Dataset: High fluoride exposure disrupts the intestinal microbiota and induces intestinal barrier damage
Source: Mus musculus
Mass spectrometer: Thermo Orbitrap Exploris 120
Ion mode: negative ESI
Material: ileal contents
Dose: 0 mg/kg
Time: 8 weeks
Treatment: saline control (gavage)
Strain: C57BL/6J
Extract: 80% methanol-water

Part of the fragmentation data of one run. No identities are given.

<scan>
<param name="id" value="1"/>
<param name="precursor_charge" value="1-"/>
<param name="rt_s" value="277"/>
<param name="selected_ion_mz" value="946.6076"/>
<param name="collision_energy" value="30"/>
<Mz>538.319 539.323</Mz>
<int>100 7</int>
</scan>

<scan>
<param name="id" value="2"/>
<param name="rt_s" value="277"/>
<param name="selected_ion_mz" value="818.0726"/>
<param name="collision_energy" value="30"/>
<Mz>408.282 409.285 407.279 410.288 426.293 427.296</Mz>
<int>100 65 63 6 4 3</int>
</scan>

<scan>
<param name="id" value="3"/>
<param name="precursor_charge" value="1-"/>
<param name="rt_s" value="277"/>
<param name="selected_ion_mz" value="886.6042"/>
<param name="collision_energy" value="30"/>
<Mz>478.316 479.320 407.279 480.324 549.305 408.283 550.308</Mz>
<int>100 89 10 4 4 4 2</int>
</scan>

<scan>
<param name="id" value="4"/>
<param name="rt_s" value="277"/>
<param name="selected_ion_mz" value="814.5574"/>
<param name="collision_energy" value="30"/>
<Mz>407.278 425.290 405.264</Mz>
<int>100 4 3</int>
</scan>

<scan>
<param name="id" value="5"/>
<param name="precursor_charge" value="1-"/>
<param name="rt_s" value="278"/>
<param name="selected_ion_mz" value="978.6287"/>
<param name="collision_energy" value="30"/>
<Mz>570.341 571.344</Mz>
<int>100 5</int>
</scan>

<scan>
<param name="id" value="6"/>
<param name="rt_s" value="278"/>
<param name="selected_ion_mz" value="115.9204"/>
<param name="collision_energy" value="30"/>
<Mz>115.920 99.926 73.029</Mz>
<int>100 6 1</int>
</scan>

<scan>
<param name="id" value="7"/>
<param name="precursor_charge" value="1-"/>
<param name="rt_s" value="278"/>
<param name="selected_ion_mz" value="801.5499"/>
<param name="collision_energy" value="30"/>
<Mz>393.263 394.267 407.279</Mz>
<int>100 63 3</int>
</scan>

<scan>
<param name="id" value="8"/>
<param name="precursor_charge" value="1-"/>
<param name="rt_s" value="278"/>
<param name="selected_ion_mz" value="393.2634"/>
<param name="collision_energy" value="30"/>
<Mz>393.263 311.222</Mz>
<int>100 1</int>
</scan>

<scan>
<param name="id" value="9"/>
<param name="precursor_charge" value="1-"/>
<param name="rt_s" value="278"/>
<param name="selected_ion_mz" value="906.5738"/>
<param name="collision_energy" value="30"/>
<Mz>498.288 499.286 497.272 496.269 393.264 407.278</Mz>
<int>100 8 5 3 3 2</int>
</scan>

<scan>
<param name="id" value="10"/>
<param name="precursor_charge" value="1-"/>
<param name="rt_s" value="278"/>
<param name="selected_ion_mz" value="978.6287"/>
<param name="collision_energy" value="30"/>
<Mz>570.342 571.345 572.348 180.066</Mz>
<int>100 82 3 3</int>
</scan>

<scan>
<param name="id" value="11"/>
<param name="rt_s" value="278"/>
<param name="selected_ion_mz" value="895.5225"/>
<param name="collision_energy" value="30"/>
<Mz>487.234 487.304 488.238</Mz>
<int>100 8 7</int>
</scan>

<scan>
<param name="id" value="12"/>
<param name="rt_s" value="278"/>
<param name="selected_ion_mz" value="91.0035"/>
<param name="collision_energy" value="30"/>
<Mz>44.998</Mz>
<int>100</int>
</scan>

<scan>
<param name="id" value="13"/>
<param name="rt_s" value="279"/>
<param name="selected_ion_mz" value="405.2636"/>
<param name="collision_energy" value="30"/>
<Mz>405.261 361.274</Mz>
<int>100 1</int>
</scan>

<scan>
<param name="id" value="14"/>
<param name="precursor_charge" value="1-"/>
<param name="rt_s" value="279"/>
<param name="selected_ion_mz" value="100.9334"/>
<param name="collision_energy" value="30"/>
<Mz>100.933 73.029</Mz>
<int>100 1</int>
</scan>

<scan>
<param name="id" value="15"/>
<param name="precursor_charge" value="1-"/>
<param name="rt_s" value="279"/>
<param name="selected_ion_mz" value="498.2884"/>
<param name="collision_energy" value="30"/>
<Mz>498.287 498.479 498.440 498.094</Mz>
<int>100 1 1 1</int>
</scan>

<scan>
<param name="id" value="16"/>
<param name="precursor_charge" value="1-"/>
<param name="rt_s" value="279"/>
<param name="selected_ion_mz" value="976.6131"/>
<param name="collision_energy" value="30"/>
<Mz>570.342 571.345</Mz>
<int>100 5</int>
</scan>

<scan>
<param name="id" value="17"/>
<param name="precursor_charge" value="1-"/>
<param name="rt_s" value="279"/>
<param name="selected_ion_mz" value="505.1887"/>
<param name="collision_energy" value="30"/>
<Mz>505.188 487.178 116.928 100.933 488.182 469.168 443.189 425.177</Mz>
<int>100 38 8 8 2 2 1 1</int>
</scan>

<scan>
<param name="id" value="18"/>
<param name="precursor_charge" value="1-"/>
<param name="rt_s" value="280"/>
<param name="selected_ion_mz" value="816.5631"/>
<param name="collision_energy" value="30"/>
<Mz>407.275 408.279 406.267 405.264</Mz>
<int>100 38 32 19</int>
</scan>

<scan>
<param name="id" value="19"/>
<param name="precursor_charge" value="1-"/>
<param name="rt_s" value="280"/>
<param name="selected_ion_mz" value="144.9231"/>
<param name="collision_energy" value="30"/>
<Mz>100.933 101.934</Mz>
<int>100 3</int>
</scan>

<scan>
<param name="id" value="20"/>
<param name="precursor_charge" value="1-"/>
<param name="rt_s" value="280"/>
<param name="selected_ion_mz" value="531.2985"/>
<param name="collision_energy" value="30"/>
<Mz>531.297 59.034</Mz>
<int>100 4</int>
</scan>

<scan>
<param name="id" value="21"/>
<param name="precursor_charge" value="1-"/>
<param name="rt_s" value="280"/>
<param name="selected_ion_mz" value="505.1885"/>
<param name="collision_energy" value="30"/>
<Mz>489.190 116.928 100.933 471.183 279.232 463.213 87.009 445.202 488.182 221.085 490.193 117.928 101.934 152.995 80.965</Mz>
<int>100 69 41 25 13 10 9 8 7 6 5 5 3 3 2</int>
</scan>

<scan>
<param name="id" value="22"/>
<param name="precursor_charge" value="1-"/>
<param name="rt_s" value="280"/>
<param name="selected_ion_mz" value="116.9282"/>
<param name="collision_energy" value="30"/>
<Mz>116.928 99.926 73.029</Mz>
<int>100 1 1</int>
</scan>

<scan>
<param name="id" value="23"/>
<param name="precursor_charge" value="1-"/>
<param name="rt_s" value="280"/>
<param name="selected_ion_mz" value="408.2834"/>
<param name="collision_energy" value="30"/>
<Mz>408.281 407.279 408.424 408.168 408.137</Mz>
<int>100 5 1 1 1</int>
</scan>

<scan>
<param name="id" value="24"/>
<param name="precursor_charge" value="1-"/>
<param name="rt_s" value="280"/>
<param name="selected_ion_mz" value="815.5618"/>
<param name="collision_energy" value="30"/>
<Mz>407.277 406.267 405.263 408.282</Mz>
<int>100 42 37 5</int>
</scan>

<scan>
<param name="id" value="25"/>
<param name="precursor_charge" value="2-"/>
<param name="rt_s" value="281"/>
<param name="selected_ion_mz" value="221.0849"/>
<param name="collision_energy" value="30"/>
<Mz>221.085 96.960 345.209 346.213</Mz>
<int>100 33 22 4</int>
</scan>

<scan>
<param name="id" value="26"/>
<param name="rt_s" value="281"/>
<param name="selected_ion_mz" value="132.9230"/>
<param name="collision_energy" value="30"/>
<Mz>115.920 132.923 100.933 116.920 115.004</Mz>
<int>100 41 23 3 2</int>
</scan>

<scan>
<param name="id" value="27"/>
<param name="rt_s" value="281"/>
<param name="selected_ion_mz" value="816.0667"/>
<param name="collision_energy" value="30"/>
<Mz>407.278 408.282 406.267 405.264</Mz>
<int>100 14 12 8</int>
</scan>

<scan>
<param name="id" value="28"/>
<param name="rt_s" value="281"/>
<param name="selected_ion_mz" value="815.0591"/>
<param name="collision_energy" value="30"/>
<Mz>407.278 406.267 405.263 408.282</Mz>
<int>100 70 68 6</int>
</scan>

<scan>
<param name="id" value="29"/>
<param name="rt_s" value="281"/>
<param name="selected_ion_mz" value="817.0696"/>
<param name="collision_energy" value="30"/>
<Mz>407.278 408.282 409.285 406.267 405.263</Mz>
<int>100 97 11 8 4</int>
</scan>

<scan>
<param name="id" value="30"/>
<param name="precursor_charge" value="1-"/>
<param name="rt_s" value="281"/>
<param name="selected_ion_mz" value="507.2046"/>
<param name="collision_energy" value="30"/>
<Mz>507.203 489.191 116.928 100.933 471.183 463.216 445.204 279.232</Mz>
<int>100 7 5 3 2 1 1 1</int>
</scan>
